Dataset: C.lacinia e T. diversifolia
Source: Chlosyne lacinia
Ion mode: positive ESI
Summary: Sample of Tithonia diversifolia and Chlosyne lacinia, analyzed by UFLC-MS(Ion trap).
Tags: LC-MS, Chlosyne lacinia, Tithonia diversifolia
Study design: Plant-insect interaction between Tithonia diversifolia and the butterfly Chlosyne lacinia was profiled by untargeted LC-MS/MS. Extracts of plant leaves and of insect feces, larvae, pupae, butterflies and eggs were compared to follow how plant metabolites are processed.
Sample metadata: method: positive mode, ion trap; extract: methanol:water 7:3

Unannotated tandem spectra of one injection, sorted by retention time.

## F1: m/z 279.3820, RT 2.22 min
mz <- c(149.115, 219.136, 205.111, 201.094, 223.120, 261.156, 191.108, 205.259, 158.054)
intensity <- c(1000, 712, 260, 135, 58, 48, 47, 42, 31)

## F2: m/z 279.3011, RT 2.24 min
mz <- c(149.141, 219.121, 205.174, 201.051, 223.179, 204.759, 167.208)
intensity <- c(1000, 646, 305, 75, 61, 54, 39)

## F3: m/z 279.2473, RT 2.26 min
mz <- c(149.131, 219.168, 205.105, 201.035)
intensity <- c(1000, 646, 328, 49)

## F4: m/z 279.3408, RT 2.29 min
mz <- c(149.121, 219.132, 205.124, 204.773, 201.150, 223.114)
intensity <- c(1000, 674, 592, 101, 60, 51)

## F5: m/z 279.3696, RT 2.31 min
mz <- c(149.117, 205.157, 219.134, 201.176, 190.029, 255.023)
intensity <- c(1000, 784, 634, 159, 48, 43)

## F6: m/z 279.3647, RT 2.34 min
mz <- c(149.151, 219.136, 205.128, 223.161, 201.107)
intensity <- c(1000, 895, 525, 156, 87)

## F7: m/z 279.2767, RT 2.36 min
mz <- c(149.135, 219.119, 205.180, 201.135, 223.148, 191.148, 167.061)
intensity <- c(1000, 381, 374, 48, 46, 38, 32)

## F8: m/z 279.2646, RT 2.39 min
mz <- c(149.134, 219.123, 205.175, 243.123, 218.148, 272.305)
intensity <- c(1000, 515, 411, 47, 45, 38)

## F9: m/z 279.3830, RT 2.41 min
mz <- c(149.146, 219.127, 205.137, 201.140, 191.144, 261.203, 223.122, 243.179, 151.117)
intensity <- c(1000, 368, 359, 65, 59, 38, 37, 33, 30)

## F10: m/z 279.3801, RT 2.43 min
mz <- c(149.084, 219.126, 205.143, 201.160, 256.055, 243.124)
intensity <- c(1000, 489, 412, 109, 50, 32)

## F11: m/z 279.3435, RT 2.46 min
mz <- c(149.142, 219.095, 205.144, 201.145, 233.140)
intensity <- c(1000, 526, 474, 102, 35)

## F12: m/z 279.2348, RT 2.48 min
mz <- c(149.104, 219.134, 205.098, 201.065, 223.163, 243.305, 187.211)
intensity <- c(1000, 984, 578, 181, 102, 54, 43)
